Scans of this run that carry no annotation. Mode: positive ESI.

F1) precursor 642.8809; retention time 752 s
625.354 Th, 100; 415.082 Th, 20; 626.376 Th, 19; 537.300 Th, 8; 342.993 Th, 7; 299.063 Th, 6
308.943 Th, 4; 581.249 Th, 3; 220.981 Th, 3; 624.534 Th, 3; 298.773 Th, 2; 538.098 Th, 2

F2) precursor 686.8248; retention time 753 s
669.388 Th, 100; 459.047 Th, 44; 666.652 Th, 36; 670.373 Th, 34; 667.757 Th, 22; 668.698 Th, 12
220.982 Th, 11; 342.903 Th, 8; 581.343 Th, 7; 625.306 Th, 6; 353.014 Th, 6; 299.172 Th, 5
283.040 Th, 5; 537.309 Th, 5; 371.015 Th, 4; 648.599 Th, 4; 415.013 Th, 4; 344.058 Th, 4
460.138 Th, 4; 326.975 Th, 3; 649.687 Th, 3; 458.517 Th, 3

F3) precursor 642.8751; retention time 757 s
625.367 Th, 100; 415.027 Th, 22; 626.308 Th, 18; 537.222 Th, 8; 327.032 Th, 6; 298.976 Th, 5
220.930 Th, 5; 416.125 Th, 5; 343.053 Th, 5; 581.370 Th, 4; 624.771 Th, 4; 308.982 Th, 3
581.155 Th, 2; 311.048 Th, 2; 493.263 Th, 2

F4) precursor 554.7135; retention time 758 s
537.259 Th, 100; 538.282 Th, 28; 327.076 Th, 17; 343.071 Th, 5; 328.039 Th, 2; 176.966 Th, 2
493.302 Th, 2; 221.050 Th, 2

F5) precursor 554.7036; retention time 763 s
537.293 Th, 100; 538.256 Th, 23; 327.052 Th, 16; 343.057 Th, 5; 449.109 Th, 2; 299.119 Th, 2

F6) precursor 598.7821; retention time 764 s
581.328 Th, 100; 582.296 Th, 23; 371.047 Th, 20; 493.227 Th, 6; 537.286 Th, 5; 299.113 Th, 4
221.027 Th, 4; 372.056 Th, 3; 342.851 Th, 3; 283.052 Th, 3; 176.961 Th, 2; 580.495 Th, 2

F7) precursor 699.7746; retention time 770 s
639.316 Th, 100; 442.917 Th, 72; 640.287 Th, 36; 443.904 Th, 9; 312.919 Th, 7; 384.918 Th, 5
579.234 Th, 4; 641.251 Th, 4; 359.125 Th, 3; 322.887 Th, 3; 509.149 Th, 3; 611.390 Th, 2
551.182 Th, 2; 629.266 Th, 2; 294.990 Th, 2; 489.132 Th, 2; 444.985 Th, 2

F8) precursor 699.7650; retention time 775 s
639.309 Th, 100; 442.973 Th, 93; 640.306 Th, 41; 443.965 Th, 18; 641.268 Th, 12; 654.456 Th, 12
682.489 Th, 7; 445.100 Th, 7; 359.191 Th, 6; 252.926 Th, 5; 493.281 Th, 5; 312.843 Th, 5
664.640 Th, 5; 683.427 Th, 5; 427.072 Th, 5; 371.023 Th, 5; 629.420 Th, 5; 625.264 Th, 4
560.385 Th, 4; 663.317 Th, 4; 384.877 Th, 4; 440.031 Th, 4

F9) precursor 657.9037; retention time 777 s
639.537 Th, 100; 381.135 Th, 33; 640.541 Th, 32; 621.596 Th, 24; 622.475 Th, 16; 265.129 Th, 14
300.162 Th, 13; 603.492 Th, 11; 339.253 Th, 9; 399.168 Th, 9; 312.086 Th, 8; 282.135 Th, 8
604.605 Th, 7; 330.123 Th, 6; 294.142 Th, 6; 585.602 Th, 5; 382.242 Th, 5; 328.139 Th, 4
382.021 Th, 4; 641.457 Th, 4; 295.160 Th, 3; 264.184 Th, 3

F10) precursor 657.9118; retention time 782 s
611.244 Th, 100; 639.580 Th, 92; 579.204 Th, 79; 612.206 Th, 50; 621.516 Th, 39; 580.193 Th, 38
460.994 Th, 22; 613.334 Th, 19; 381.103 Th, 17; 640.593 Th, 15; 581.182 Th, 15; 585.525 Th, 12
444.965 Th, 12; 459.153 Th, 12; 458.901 Th, 11; 265.115 Th, 9; 308.992 Th, 9; 300.234 Th, 9
638.330 Th, 9; 390.956 Th, 9; 330.100 Th, 9; 461.180 Th, 8

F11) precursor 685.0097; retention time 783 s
666.627 Th, 100; 667.577 Th, 52; 648.663 Th, 10; 625.376 Th, 10; 429.016 Th, 8; 282.142 Th, 6
649.675 Th, 5; 630.655 Th, 3; 626.365 Th, 3; 506.247 Th, 2

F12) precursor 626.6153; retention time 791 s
283.095 Th, 100; 609.219 Th, 81; 581.337 Th, 75; 269.180 Th, 73; 371.053 Th, 61; 537.289 Th, 38
221.060 Th, 23; 299.117 Th, 18; 610.202 Th, 17; 454.335 Th, 17; 435.209 Th, 15; 582.391 Th, 15
368.013 Th, 14; 371.920 Th, 14; 284.142 Th, 14; 493.204 Th, 14; 513.236 Th, 13; 604.120 Th, 12
483.209 Th, 12; 348.886 Th, 12; 606.462 Th, 12; 211.053 Th, 12

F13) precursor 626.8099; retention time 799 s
609.343 Th, 100; 371.055 Th, 45; 610.353 Th, 26; 371.988 Th, 7; 283.020 Th, 6; 565.358 Th, 6
607.333 Th, 5; 609.961 Th, 3; 521.272 Th, 3; 240.026 Th, 3; 176.946 Th, 3; 327.043 Th, 3
220.974 Th, 2; 327.866 Th, 2; 353.069 Th, 2

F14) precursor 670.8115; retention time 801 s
653.387 Th, 100; 415.020 Th, 35; 283.089 Th, 16; 654.435 Th, 15; 654.210 Th, 14; 371.046 Th, 12
284.148 Th, 9; 309.130 Th, 8; 557.281 Th, 8; 311.218 Th, 8; 611.423 Th, 6; 609.235 Th, 6
635.491 Th, 6; 415.995 Th, 5; 310.088 Th, 5; 326.932 Th, 5; 652.499 Th, 4; 610.323 Th, 4
633.422 Th, 3; 625.505 Th, 3; 335.077 Th, 3; 565.387 Th, 3

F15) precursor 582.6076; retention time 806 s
565.309 Th, 100; 327.067 Th, 26; 566.401 Th, 16; 469.252 Th, 9; 328.076 Th, 7; 564.670 Th, 6
221.018 Th, 5; 562.308 Th, 5; 521.192 Th, 3; 537.230 Th, 3; 421.037 Th, 3; 563.120 Th, 3
239.026 Th, 3; 176.992 Th, 3; 308.803 Th, 3; 535.232 Th, 3; 370.997 Th, 3; 471.062 Th, 2
564.285 Th, 2; 370.319 Th, 2; 269.050 Th, 2; 522.433 Th, 2

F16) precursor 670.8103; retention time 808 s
557.283 Th, 100; 653.481 Th, 51; 415.069 Th, 31; 558.260 Th, 26; 654.360 Th, 24; 652.575 Th, 20
633.474 Th, 17; 611.365 Th, 15; 538.374 Th, 12; 558.548 Th, 10; 649.346 Th, 9; 220.872 Th, 9
668.505 Th, 8; 559.307 Th, 8; 632.441 Th, 7; 446.929 Th, 7; 533.359 Th, 6; 612.427 Th, 6
634.353 Th, 6; 403.018 Th, 6; 568.399 Th, 6; 443.176 Th, 6

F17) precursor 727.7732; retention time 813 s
667.358 Th, 100; 470.985 Th, 86; 668.379 Th, 34; 471.990 Th, 8; 669.366 Th, 7; 607.384 Th, 5
311.121 Th, 4; 708.500 Th, 4; 312.822 Th, 4; 614.372 Th, 3; 707.522 Th, 3; 413.001 Th, 3
509.113 Th, 3; 611.260 Th, 3; 710.370 Th, 3; 665.459 Th, 2; 354.865 Th, 2; 681.336 Th, 2
639.326 Th, 2; 646.190 Th, 2; 584.335 Th, 2

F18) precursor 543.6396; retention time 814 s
285.091 Th, 100; 284.093 Th, 64; 485.508 Th, 35; 525.269 Th, 34; 483.094 Th, 31; 217.084 Th, 28
372.928 Th, 28; 244.053 Th, 24; 487.306 Th, 21; 261.053 Th, 21; 497.022 Th, 21; 486.272 Th, 20
373.279 Th, 20; 311.085 Th, 20; 371.834 Th, 20; 331.022 Th, 20; 475.147 Th, 19; 480.990 Th, 19
415.242 Th, 19; 541.418 Th, 19; 275.022 Th, 18; 514.022 Th, 16

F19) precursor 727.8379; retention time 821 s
667.343 Th, 100; 470.990 Th, 68; 668.363 Th, 21; 690.459 Th, 18; 725.555 Th, 17; 709.508 Th, 17
463.084 Th, 16; 472.026 Th, 16; 583.213 Th, 15; 689.379 Th, 14; 667.068 Th, 14; 607.305 Th, 13
541.115 Th, 13; 616.434 Th, 12; 601.142 Th, 12; 659.213 Th, 12; 431.022 Th, 12; 665.335 Th, 11
662.327 Th, 11; 574.210 Th, 11; 442.022 Th, 10; 639.328 Th, 10

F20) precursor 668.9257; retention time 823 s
283.140 Th, 100; 311.186 Th, 97; 312.141 Th, 18; 284.136 Th, 12; 444.300 Th, 6; 633.400 Th, 6
649.598 Th, 5; 507.258 Th, 5; 358.079 Th, 4; 508.283 Th, 4; 439.116 Th, 4; 537.837 Th, 4
455.168 Th, 4; 631.494 Th, 4; 398.835 Th, 4; 650.476 Th, 4; 648.409 Th, 4; 383.100 Th, 3
329.928 Th, 3; 385.970 Th, 3; 313.139 Th, 3; 384.971 Th, 3

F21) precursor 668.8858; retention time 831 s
537.300 Th, 100; 283.101 Th, 59; 332.014 Th, 42; 650.343 Th, 27; 311.216 Th, 24; 621.147 Th, 23
495.097 Th, 19; 308.999 Th, 19; 538.309 Th, 18; 436.022 Th, 18; 419.006 Th, 17; 507.072 Th, 16
226.946 Th, 15; 631.179 Th, 15; 580.741 Th, 14; 348.741 Th, 14; 640.460 Th, 14; 463.076 Th, 14
621.654 Th, 14; 449.154 Th, 13; 537.742 Th, 13; 552.588 Th, 12

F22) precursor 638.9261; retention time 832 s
636.552 Th, 100; 311.081 Th, 53; 283.104 Th, 35; 310.167 Th, 21; 328.898 Th, 18; 492.121 Th, 15
590.212 Th, 15; 342.785 Th, 15; 599.408 Th, 14; 500.981 Th, 14; 427.018 Th, 14; 556.044 Th, 13
553.093 Th, 12; 547.293 Th, 12; 491.147 Th, 12; 324.928 Th, 11; 225.085 Th, 11; 475.178 Th, 11
465.164 Th, 10; 619.442 Th, 10; 497.303 Th, 10; 579.300 Th, 10

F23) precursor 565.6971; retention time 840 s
549.213 Th, 100; 548.535 Th, 34; 409.178 Th, 29; 299.039 Th, 27; 504.429 Th, 25; 333.125 Th, 21
377.022 Th, 20; 271.048 Th, 20; 406.276 Th, 20; 314.899 Th, 20; 255.209 Th, 19; 484.147 Th, 19
385.084 Th, 18; 521.266 Th, 17; 519.023 Th, 17; 453.240 Th, 16; 435.147 Th, 16; 546.274 Th, 15
332.836 Th, 15; 547.147 Th, 15; 338.178 Th, 14; 517.242 Th, 14

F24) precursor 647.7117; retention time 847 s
513.195 Th, 100; 418.984 Th, 69; 514.182 Th, 21; 262.936 Th, 18; 419.967 Th, 17; 645.490 Th, 11
629.358 Th, 10; 628.336 Th, 7; 627.347 Th, 7; 630.511 Th, 5; 284.933 Th, 5; 464.215 Th, 5
546.959 Th, 4; 627.128 Th, 4; 643.548 Th, 4; 469.102 Th, 4; 364.101 Th, 4; 379.044 Th, 3
245.022 Th, 3; 360.943 Th, 3; 383.098 Th, 3; 526.116 Th, 3

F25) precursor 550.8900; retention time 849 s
298.268 Th, 100; 299.205 Th, 56; 463.228 Th, 23; 264.192 Th, 20; 432.241 Th, 19; 530.472 Th, 17
199.115 Th, 15; 321.079 Th, 14; 460.981 Th, 13; 363.022 Th, 13; 461.220 Th, 12; 226.990 Th, 12
412.834 Th, 12; 534.426 Th, 12; 503.325 Th, 12; 462.163 Th, 11; 504.069 Th, 10; 297.022 Th, 10
317.053 Th, 10; 260.148 Th, 9; 265.241 Th, 9; 383.803 Th, 8

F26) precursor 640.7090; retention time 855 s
623.399 Th, 100; 624.361 Th, 18; 370.993 Th, 12; 341.105 Th, 10; 385.015 Th, 9; 622.965 Th, 8
579.341 Th, 6; 603.251 Th, 5; 220.937 Th, 4; 623.988 Th, 4; 622.390 Th, 3; 632.897 Th, 3
541.428 Th, 3; 479.116 Th, 3; 604.309 Th, 3; 474.118 Th, 3; 507.429 Th, 3; 291.022 Th, 3
282.814 Th, 3; 621.157 Th, 2; 580.374 Th, 2; 308.922 Th, 2

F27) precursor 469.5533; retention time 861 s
286.116 Th, 100; 424.287 Th, 84; 270.134 Th, 58; 422.084 Th, 56; 451.178 Th, 50; 283.007 Th, 46
269.147 Th, 40; 450.025 Th, 38; 450.781 Th, 30; 328.178 Th, 26; 324.209 Th, 22; 272.084 Th, 21
450.373 Th, 21; 453.086 Th, 18; 391.053 Th, 15; 388.929 Th, 14; 199.865 Th, 13; 301.210 Th, 10
450.185 Th, 7; 452.173 Th, 4

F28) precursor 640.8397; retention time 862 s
623.373 Th, 100; 582.368 Th, 59; 342.038 Th, 27; 624.341 Th, 18; 456.272 Th, 18; 566.305 Th, 17
455.178 Th, 15; 575.929 Th, 14; 579.084 Th, 13; 482.209 Th, 12; 370.933 Th, 12; 583.610 Th, 11
385.026 Th, 11; 623.023 Th, 10; 621.426 Th, 10; 429.070 Th, 9; 556.179 Th, 9; 602.264 Th, 9
536.366 Th, 9; 604.776 Th, 8; 622.459 Th, 8; 260.048 Th, 8

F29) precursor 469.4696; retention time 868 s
451.085 Th, 100; 395.085 Th, 82; 449.767 Th, 62; 313.053 Th, 53; 335.022 Th, 43; 424.401 Th, 43
153.053 Th, 43; 344.084 Th, 36; 422.040 Th, 35; 450.085 Th, 33; 197.936 Th, 33; 421.303 Th, 24
283.053 Th, 21; 272.053 Th, 21; 245.053 Th, 21; 240.020 Th, 20; 451.281 Th, 20; 297.364 Th, 18
453.176 Th, 16; 238.924 Th, 9; 433.017 Th, 7; 327.153 Th, 5

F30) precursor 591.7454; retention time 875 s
573.244 Th, 100; 529.337 Th, 37; 257.134 Th, 33; 473.245 Th, 24; 324.098 Th, 21; 368.211 Th, 21
443.431 Th, 20; 589.231 Th, 20; 392.881 Th, 19; 574.388 Th, 18; 444.839 Th, 16; 553.209 Th, 16
574.185 Th, 15; 323.198 Th, 15; 326.929 Th, 14; 433.103 Th, 14; 528.126 Th, 13; 557.362 Th, 13
575.364 Th, 13; 295.741 Th, 13; 309.272 Th, 12; 550.803 Th, 12

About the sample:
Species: Fungi
MS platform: amaZon X
Preparation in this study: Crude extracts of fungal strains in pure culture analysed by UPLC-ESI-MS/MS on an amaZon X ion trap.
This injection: method: UPLC-ESI-MS/MS, amaZon X; setting: root endosphere isolate; material: crude extract of pure fungal culture
Project: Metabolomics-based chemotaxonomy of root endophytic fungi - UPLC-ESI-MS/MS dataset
